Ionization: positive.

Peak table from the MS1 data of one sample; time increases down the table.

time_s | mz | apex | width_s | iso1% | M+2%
6 | 186.959 | 2.9e1 | 18 | - | -
7 | 258.885 | 1.1e1 | 4 | - | -
8 | 139.965 | 1.5e1 | 9 | - | -
10 | 135.947 | 1.5e1 | 5 | - | -
13 | 118.946 | 1.3e1 | 5 | - | -
16 | 130.967 | 5.3e1 | 17 | - | -
18 | 142.966 | 1.2e1 | 12 | - | -
22 | 130.970 | 5.1e1 | 8 | - | -
23 | 112.961 | 1.4e1 | 6 | - | -
24 | 139.966 | 1.2e1 | 5 | - | -
25 | 241.883 | 1.3e1 | 9 | - | -
26 | 118.942 | 1.8e1 | 11 | - | -
28 | 130.968 | 4.7e1 | 14 | - | -
28 | 107.948 | 1.1e1 | 6 | - | -
30 | 118.946 | 1.7e1 | 15 | - | -
32 | 117.937 | 2.5e1 | 30 | - | -
32 | 142.962 | 1.5e1 | 11 | - | -
35 | 111.029 | 1.3e1 | 5 | - | -
35 | 163.942 | 1.1e1 | 6 | - | -
36 | 143.960 | 3.0e1 | 19 | - | -
36 | 186.959 | 3.0e1 | 15 | - | -
37 | 135.946 | 2.1e1 | 15 | - | -
37 | 118.941 | 1.6e1 | 6 | - | -
38 | 112.962 | 1.6e1 | 3 | - | -
39 | 143.963 | 2.2e1 | 4 | - | -
42 | 129.140 | 1.4e1 | 4 | - | -
42 | 472.829 | 4.3e1 | 3 | - | -
42 | 726.863 | 3.0e1 | 3 | - | -
42 | 471.915 | 1.7e1 | 3 | - | -
42 | 228.971 | 1.4e1 | 3 | - | -
42 | 474.823 | 1.4e1 | 4 | - | -
43 | 558.837 | 5.0e1 | 4 | - | -
43 | 496.914 | 4.9e1 | 4 | - | -
43 | 105.003 | 4.9e1 | 4 | - | -
43 | 233.922 | 4.7e1 | 3 | - | -
43 | 610.887 | 4.4e1 | 3 | - | -
43 | 785.817 | 4.2e1 | 4 | - | -
43 | 584.895 | 3.5e1 | 3 | - | -
43 | 224.907 | 3.3e1 | 2 | - | -
43 | 583.891 | 3.2e1 | 3 | - | -
43 | 599.797 | 2.7e1 | 3 | - | -
43 | 130.020 | 2.7e1 | 6 | - | -
43 | 870.815 | 2.6e1 | 3 | - | -
43 | 616.845 | 2.5e1 | 3 | - | -
43 | 898.788 | 2.4e1 | 3 | - | -
43 | 680.822 | 2.3e1 | 4 | - | -
43 | 929.753 | 2.1e1 | 3 | - | -
43 | 789.785 | 2.0e1 | 3 | - | -
43 | 216.917 | 1.8e1 | 4 | - | -
43 | 354.936 | 1.7e1 | 3 | - | -
43 | 571.843 | 1.4e1 | 4 | - | -
43 | 100.025 | 5.5e1 | 4 | - | -
43 | 117.948 | 5.0e1 | 4 | - | -
43 | 755.840 | 5.0e1 | 2 | 73 | -
43 | 645.839 | 4.9e1 | 4 | - | -
43 | 411.923 | 4.8e1 | 4 | - | -
43 | 452.897 | 4.8e1 | 4 | - | -
43 | 483.852 | 4.7e1 | 4 | - | -
43 | 367.876 | 4.5e1 | 4 | - | -
43 | 900.793 | 3.4e1 | 3 | - | -
43 | 263.937 | 3.3e1 | 4 | - | -
43 | 133.002 | 3.2e1 | 3 | - | -
43 | 667.769 | 2.4e1 | 4 | - | -
43 | 873.800 | 2.4e1 | 3 | - | -
43 | 153.037 | 2.3e1 | 4 | - | -
43 | 329.894 | 2.1e1 | 3 | - | -
43 | 328.898 | 2.0e1 | 4 | - | -
43 | 796.809 | 1.5e1 | 3 | - | -
43 | 105.963 | 1.5e1 | 3 | - | -
43 | 876.793 | 1.4e1 | 3 | - | -
44 | 296.942 | 5.4e1 | 4 | - | -
44 | 285.897 | 5.1e1 | 4 | - | -
44 | 784.805 | 3.7e1 | 4 | - | -
44 | 149.958 | 3.2e1 | 2 | - | -
44 | 598.800 | 3.1e1 | 4 | - | -
44 | 587.805 | 2.6e1 | 3 | - | -
44 | 227.982 | 2.0e1 | 2 | - | -
44 | 816.774 | 1.9e1 | 4 | - | -
44 | 686.792 | 1.4e1 | 3 | - | -
44 | 818.783 | 1.3e1 | 3 | - | -
44 | 482.856 | 4.8e1 | 4 | - | -
44 | 151.957 | 1.6e1 | 4 | - | -
48 | 770.601 | 4.5e1 | 4 | - | -
51 | 120.067 | 5.3e1 | 3 | - | -
51 | 350.775 | 4.0e1 | 4 | - | -
51 | 312.819 | 3.6e1 | 2 | - | -
51 | 176.893 | 3.4e1 | 4 | - | -
51 | 294.852 | 2.4e1 | 4 | - | -
51 | 298.996 | 4.7e1 | 4 | - | -
51 | 502.821 | 2.6e1 | 4 | - | -
52 | 214.061 | 5.2e1 | 3 | - | -
53 | 252.974 | 5.2e1 | 3 | - | -
53 | 203.055 | 4.5e1 | 4 | - | -
54 | 304.147 | 1.5e1 | 4 | - | -
55 | 104.072 | 2.4e1 | 6 | - | -
56 | 514.135 | 4.5e1 | 4 | - | -
56 | 115.041 | 3.3e1 | 4 | - | -
56 | 1229.378 | 3.0e1 | 2 | - | -
56 | 1893.602 | 2.6e1 | 2 | - | -
57 | 1570.483 | 5.0e1 | 2 | - | -
57 | 900.200 | 4.9e1 | 2 | - | -
57 | 204.090 | 3.3e1 | 3 | - | -
57 | 1038.337 | 2.9e1 | 3 | - | -
57 | 305.141 | 2.9e1 | 4 | - | -
57 | 475.177 | 2.7e1 | 4 | - | -
57 | 120.065 | 2.4e1 | 7 | - | -
57 | 945.273 | 2.3e1 | 2 | - | -
57 | 883.244 | 5.5e1 | 3 | 80 | -
57 | 558.089 | 5.1e1 | 5 | - | -
57 | 525.667 | 5.0e1 | 3 | - | -
57 | 381.548 | 4.8e1 | 5 | - | -
57 | 1080.264 | 4.2e1 | 4 | - | -
57 | 740.168 | 3.6e1 | 7 | - | -
57 | 360.152 | 3.4e1 | 5 | - | -
57 | 322.086 | 2.8e1 | 4 | - | -
57 | 106.049 | 2.0e1 | 11 | - | -
58 | 414.042 | 3.6e1 | 4 | - | -
58 | 643.171 | 5.2e1 | 5 | - | -
58 | 247.047 | 4.7e1 | 6 | - | -
59 | 799.136 | 5.6e1 | 5 | - | -
59 | 805.181 | 5.6e1 | 4 | - | -
59 | 1544.360 | 4.3e1 | 4 | - | -
59 | 462.188 | 3.7e1 | 4 | - | -
59 | 1246.163 | 1.9e1 | 3 | - | -
59 | 1208.205 | 1.5e1 | 4 | - | -
59 | 247.045 | 5.3e1 | 6 | - | -
59 | 275.992 | 5.0e1 | 5 | - | -
59 | 553.059 | 4.5e1 | 6 | - | -
59 | 874.089 | 4.1e1 | 7 | - | -
59 | 509.030 | 2.5e1 | 3 | - | -
59 | 781.153 | 1.7e1 | 3 | - | -
60 | 1239.201 | 4.7e1 | 5 | - | -
60 | 380.844 | 2.9e1 | 5 | - | -
60 | 185.011 | 2.5e1 | 5 | - | -
60 | 1241.193 | 2.5e1 | 4 | - | -
60 | 533.057 | 1.8e1 | 5 | - | -
60 | 499.113 | 4.3e1 | 8 | - | -
60 | 531.058 | 4.1e1 | 4 | - | -
60 | 518.996 | 3.9e1 | 3 | - | -
60 | 138.056 | 2.2e1 | 10 | - | -
60 | 1337.169 | 1.6e1 | 3 | - | -
61 | 261.044 | 4.7e1 | 5 | - | -
61 | 414.049 | 2.5e1 | 6 | - | -
61 | 501.025 | 2.1e1 | 5 | - | -
61 | 777.130 | 3.5e1 | 2 | - | -
61 | 807.184 | 2.1e1 | 4 | - | -
61 | 432.160 | 1.7e1 | 3 | - | -
61 | 530.058 | 1.7e1 | 4 | - | -
62 | 836.124 | 4.8e1 | 4 | - | -
62 | 145.053 | 3.0e1 | 7 | - | -
62 | 306.002 | 2.3e1 | 8 | - | -
62 | 149.067 | 1.3e1 | 4 | - | -
62 | 230.989 | 2.1e1 | 8 | - | -
62 | 875.068 | 2.0e1 | 6 | - | -
62 | 433.017 | 1.8e1 | 3 | - | -
62 | 674.071 | 1.5e1 | 3 | - | -
62 | 842.223 | 1.4e1 | 3 | - | -
63 | 576.096 | 4.4e1 | 6 | - | -
63 | 463.072 | 2.4e1 | 6 | - | -
63 | 858.094 | 1.2e1 | 3 | - | -
63 | 837.130 | 5.1e1 | 3 | - | -
63 | 495.017 | 4.7e1 | 10 | - | -
63 | 494.010 | 3.1e1 | 6 | - | -
63 | 324.016 | 2.2e1 | 9 | - | -
63 | 233.982 | 1.6e1 | 8 | - | -
63 | 455.005 | 1.6e1 | 4 | - | -
63 | 219.026 | 1.4e1 | 4 | - | -
64 | 368.004 | 2.1e1 | 3 | - | -
64 | 486.048 | 1.9e1 | 5 | - | -
65 | 247.044 | 4.4e1 | 12 | - | -
65 | 265.014 | 2.7e1 | 4 | - | -
66 | 348.070 | 3.0e1 | 6 | - | -
66 | 363.003 | 2.2e1 | 7 | - | -
67 | 141.019 | 1.2e1 | 8 | - | -
68 | 157.014 | 2.4e1 | 7 | - | -
68 | 229.973 | 1.5e1 | 4 | - | -
68 | 106.046 | 1.3e1 | 4 | - | -
68 | 531.059 | 3.7e1 | 4 | - | -
68 | 280.949 | 2.2e1 | 7 | - | -
68 | 243.989 | 1.8e1 | 5 | - | -
68 | 325.113 | 1.4e1 | 3 | - | -
68 | 643.169 | 1.1e1 | 3 | - | -
69 | 141.963 | 2.0e1 | 4 | - | -
69 | 533.087 | 1.4e1 | 4 | - | -
69 | 603.082 | 1.3e1 | 4 | - | -
70 | 139.039 | 2.9e1 | 5 | - | -
70 | 347.975 | 1.6e1 | 3 | - | -
71 | 227.019 | 3.0e1 | 7 | - | -
71 | 205.957 | 1.4e1 | 4 | - | -
71 | 149.067 | 1.2e1 | 7 | - | -
71 | 143.035 | 2.3e1 | 11 | - | -
71 | 601.071 | 1.9e1 | 5 | - | -
71 | 113.964 | 1.8e1 | 10 | - | -
71 | 125.024 | 1.6e1 | 7 | - | -
72 | 487.037 | 1.6e1 | 7 | - | -
72 | 145.054 | 1.2e1 | 9 | - | -
72 | 279.036 | 1.1e1 | 5 | - | -
72 | 116.073 | 1.1e1 | 6 | - | -
72 | 363.000 | 4.0e1 | 3 | - | -
72 | 325.044 | 3.4e1 | 3 | - | -
72 | 134.042 | 2.0e1 | 5 | - | -
73 | 397.037 | 2.4e1 | 4 | - | -
73 | 281.049 | 1.4e1 | 3 | - | -
73 | 115.040 | 1.5e1 | 18 | - | -
74 | 130.973 | 1.8e1 | 4 | - | -
74 | 219.099 | 1.2e1 | 3 | - | -
75 | 158.965 | 1.9e1 | 6 | - | -
76 | 275.997 | 5.0e1 | 5 | - | -
76 | 396.030 | 4.8e1 | 4 | - | -
76 | 128.951 | 1.8e1 | 8 | - | -
76 | 476.163 | 1.3e1 | 6 | - | -
76 | 275.994 | 4.6e1 | 7 | - | -
76 | 306.006 | 2.1e1 | 8 | - | -
76 | 738.149 | 1.5e1 | 4 | - | -
77 | 277.101 | 5.4e1 | 3 | - | -
77 | 281.054 | 1.4e1 | 9 | - | -
77 | 128.072 | 1.3e1 | 3 | - | -
78 | 603.065 | 1.3e1 | 2 | - | -
78 | 101.023 | 1.7e1 | 8 | - | -
79 | 695.129 | 4.1e1 | 3 | - | -
79 | 115.042 | 1.7e1 | 5 | - | -
80 | 396.043 | 3.2e1 | 4 | - | -
80 | 124.042 | 2.7e1 | 3 | - | -
82 | 148.062 | 4.4e1 | 15 | - | -
82 | 158.964 | 2.9e1 | 8 | - | -
83 | 128.954 | 1.9e1 | 6 | - | -
83 | 113.023 | 1.4e1 | 9 | - | -
84 | 247.047 | 2.9e1 | 2 | - | -
84 | 113.966 | 2.3e1 | 6 | - | -
84 | 434.983 | 1.3e1 | 5 | - | -
84 | 191.017 | 1.2e1 | 4 | - | -
86 | 261.055 | 3.6e1 | 8 | - | -
86 | 134.045 | 2.0e1 | 5 | - | -
86 | 435.959 | 1.9e1 | 7 | - | -
86 | 152.056 | 1.5e1 | 3 | - | -
86 | 492.179 | 2.0e1 | 4 | - | -
86 | 544.070 | 1.6e1 | 4 | - | -
87 | 104.055 | 4.8e1 | 7 | - | -
87 | 141.961 | 3.4e1 | 19 | - | -
87 | 396.046 | 2.0e1 | 4 | - | -
87 | 427.014 | 1.1e1 | 5 | - | -
88 | 452.999 | 1.9e1 | 7 | - | -
88 | 601.070 | 1.8e1 | 6 | - | -
88 | 307.078 | 2.8e1 | 8 | - | -
88 | 308.089 | 2.3e1 | 6 | - | -
88 | 244.994 | 1.9e1 | 4 | - | -
89 | 147.079 | 1.8e1 | 6 | - | -
89 | 143.957 | 1.6e1 | 8 | - | -
90 | 141.958 | 2.6e1 | 6 | - | -
90 | 329.926 | 1.3e1 | 5 | - | -
90 | 348.074 | 3.7e1 | 4 | - | -
90 | 601.062 | 1.9e1 | 4 | - | -
90 | 322.084 | 1.4e1 | 3 | - | -
91 | 143.035 | 5.5e1 | 8 | - | -
91 | 158.967 | 2.1e1 | 4 | - | -
91 | 125.025 | 5.2e1 | 7 | - | -
91 | 452.988 | 2.5e1 | 7 | - | -
91 | 244.988 | 2.1e1 | 3 | - | -
91 | 120.075 | 1.2e1 | 4 | - | -
92 | 462.981 | 5.3e1 | 6 | 37 | -
92 | 228.047 | 3.3e1 | 7 | - | -
92 | 123.006 | 2.2e1 | 5 | - | -
92 | 445.966 | 1.2e1 | 5 | - | -
92 | 145.052 | 1.2e1 | 11 | - | -
92 | 189.044 | 1.1e1 | 5 | - | -
92 | 141.018 | 4.3e1 | 9 | - | -
92 | 170.021 | 1.6e1 | 8 | - | -
93 | 134.045 | 1.6e1 | 7 | - | -
93 | 281.980 | 1.2e1 | 3 | - | -
93 | 222.061 | 3.9e1 | 4 | - | -
93 | 127.037 | 1.6e1 | 5 | - | -
94 | 147.031 | 3.0e1 | 5 | - | -
94 | 409.020 | 2.9e1 | 6 | - | -
94 | 189.127 | 1.6e1 | 6 | - | -
94 | 147.075 | 1.5e1 | 5 | - | -
94 | 193.041 | 1.2e1 | 5 | - | -
94 | 157.015 | 4.8e1 | 8 | - | -
94 | 230.991 | 3.9e1 | 4 | - | -
94 | 544.076 | 2.8e1 | 3 | - | -
94 | 408.008 | 1.7e1 | 4 | - | -
94 | 435.983 | 1.6e1 | 5 | - | -
95 | 589.073 | 3.2e1 | 8 | - | -
95 | 391.980 | 2.7e1 | 8 | - | -
95 | 104.109 | 2.6e1 | 7 | - | -
95 | 187.110 | 1.6e1 | 5 | - | -
95 | 307.082 | 3.4e1 | 12 | - | -
95 | 291.957 | 2.3e1 | 7 | - | -
96 | 263.960 | 4.6e1 | 3 | - | -
96 | 289.983 | 2.0e1 | 5 | - | -
96 | 175.113 | 1.5e1 | 7 | - | -
97 | 229.156 | 3.8e1 | 4 | - | -
97 | 406.146 | 2.6e1 | 3 | - | -
99 | 188.091 | 1.3e1 | 4 | - | -
99 | 261.056 | 2.7e1 | 5 | - | -
99 | 113.965 | 2.4e1 | 12 | - | -
100 | 143.955 | 1.9e1 | 4 | - | -
100 | 114.972 | 1.2e1 | 7 | - | -
101 | 145.930 | 1.5e1 | 4 | - | -
101 | 613.167 | 1.3e1 | 3 | - | -
102 | 228.972 | 4.1e1 | 6 | - | -
102 | 348.077 | 3.9e1 | 10 | - | -
102 | 143.036 | 1.3e1 | 5 | - | -
103 | 348.071 | 4.1e1 | 7 | - | -
103 | 673.174 | 2.4e1 | 6 | - | -
103 | 337.594 | 2.7e1 | 8 | - | -
103 | 305.981 | 1.8e1 | 4 | - | -
103 | 256.966 | 1.7e1 | 3 | - | -
103 | 211.967 | 1.6e1 | 3 | - | -
104 | 256.136 | 2.8e1 | 5 | - | -
104 | 127.035 | 1.6e1 | 8 | - | -
104 | 139.009 | 1.6e1 | 4 | - | -
104 | 187.112 | 1.1e1 | 5 | - | -
105 | 158.964 | 4.3e1 | 7 | - | -
105 | 113.966 | 2.8e1 | 11 | - | -
106 | 186.959 | 1.8e1 | 2 | - | -
106 | 117.933 | 1.5e1 | 6 | - | -
106 | 152.065 | 1.3e1 | 5 | - | -
107 | 170.084 | 3.5e1 | 4 | - | -
107 | 360.142 | 2.0e1 | 4 | - | -
107 | 143.033 | 1.2e1 | 6 | - | -
107 | 121.068 | 4.3e1 | 5 | - | -
108 | 124.052 | 4.8e1 | 5 | - | -
108 | 160.110 | 1.3e1 | 4 | - | -
108 | 698.068 | 1.2e1 | 4 | - | -
109 | 614.170 | 2.1e1 | 3 | - | -
109 | 696.083 | 5.3e1 | 4 | 44 | -
109 | 385.086 | 5.2e1 | 3 | - | -
109 | 313.570 | 2.5e1 | 3 | - | -
109 | 290.566 | 1.9e1 | 4 | - | -
109 | 361.006 | 1.5e1 | 4 | - | -
110 | 190.074 | 2.8e1 | 4 | - | -
111 | 158.966 | 4.6e1 | 3 | - | -
111 | 130.972 | 3.4e1 | 5 | - | -
111 | 267.061 | 1.8e1 | 3 | - | -
111 | 229.156 | 5.0e1 | 8 | - | -
112 | 205.035 | 3.9e1 | 4 | - | -
112 | 381.089 | 2.0e1 | 5 | - | -
113 | 538.127 | 5.5e1 | 4 | - | -
113 | 298.565 | 4.1e1 | 6 | - | -
113 | 667.078 | 3.6e1 | 3 | - | -
113 | 524.191 | 3.1e1 | 4 | - | -
113 | 219.138 | 3.0e1 | 3 | - | -
113 | 357.080 | 1.5e1 | 3 | - | -
114 | 119.049 | 5.1e1 | 4 | - | -
114 | 189.959 | 4.5e1 | 4 | - | -
114 | 217.959 | 3.4e1 | 5 | - | -
114 | 409.086 | 3.2e1 | 4 | - | -
114 | 269.160 | 5.3e1 | 5 | - | -
114 | 290.979 | 5.2e1 | 3 | - | -
114 | 152.058 | 4.8e1 | 3 | 11 | -
114 | 334.037 | 1.8e1 | 3 | - | -
114 | 328.155 | 1.6e1 | 3 | - | -
115 | 362.154 | 1.2e1 | 4 | - | -
115 | 229.158 | 5.4e1 | 3 | - | -
116 | 142.049 | 3.4e1 | 3 | - | -
116 | 189.126 | 2.8e1 | 3 | - | -
116 | 145.013 | 1.4e1 | 8 | - | -
116 | 365.112 | 1.4e1 | 5 | - | -
117 | 169.015 | 4.0e1 | 5 | - | -
118 | 133.107 | 4.6e1 | 3 | - | -
119 | 275.113 | 1.2e1 | 3 | - | -
119 | 260.164 | 3.8e1 | 3 | - | -
119 | 111.025 | 1.7e1 | 6 | - | -
120 | 111.022 | 1.2e1 | 4 | - | -
121 | 219.136 | 3.5e1 | 3 | - | -
121 | 649.215 | 2.5e1 | 4 | - | -
121 | 308.096 | 1.9e1 | 5 | - | -
121 | 702.122 | 1.7e1 | 3 | - | -
121 | 145.930 | 1.5e1 | 7 | - | -
122 | 322.085 | 1.8e1 | 3 | - | -
122 | 116.070 | 3.7e1 | 5 | - | -
123 | 516.231 | 2.4e1 | 3 | - | -
124 | 193.132 | 1.3e1 | 4 | - | -
125 | 435.200 | 1.3e1 | 3 | - | -
128 | 184.059 | 3.7e1 | 4 | - | -
128 | 347.126 | 2.3e1 | 3 | - | -
128 | 111.022 | 1.5e1 | 8 | - | -
128 | 141.961 | 5.1e1 | 61 | - | -
128 | 114.970 | 1.3e1 | 5 | - | -
129 | 241.158 | 2.3e1 | 5 | - | -
129 | 145.932 | 1.4e1 | 9 | - | -
129 | 171.031 | 1.1e1 | 4 | - | -
129 | 275.112 | 1.3e1 | 3 | - | -
130 | 478.117 | 3.0e1 | 3 | - | -
133 | 203.082 | 2.5e1 | 3 | - | -
133 | 143.961 | 1.2e1 | 4 | - | -
134 | 130.054 | 1.1e1 | 11 | - | -
134 | 173.080 | 3.0e1 | 2 | - | -
134 | 150.058 | 2.0e1 | 3 | - | -
134 | 152.057 | 1.1e1 | 5 | - | -
135 | 145.934 | 1.7e1 | 6 | - | -
135 | 307.072 | 1.8e1 | 4 | - | -
135 | 412.048 | 1.4e1 | 5 | - | -
135 | 158.007 | 1.1e1 | 8 | - | -
136 | 114.971 | 1.2e1 | 5 | - | -
136 | 151.096 | 1.2e1 | 4 | - | -
137 | 203.140 | 5.0e1 | 3 | - | -
137 | 112.960 | 1.4e1 | 7 | - | -
137 | 296.130 | 2.9e1 | 3 | - | -
137 | 323.068 | 2.2e1 | 3 | - | -
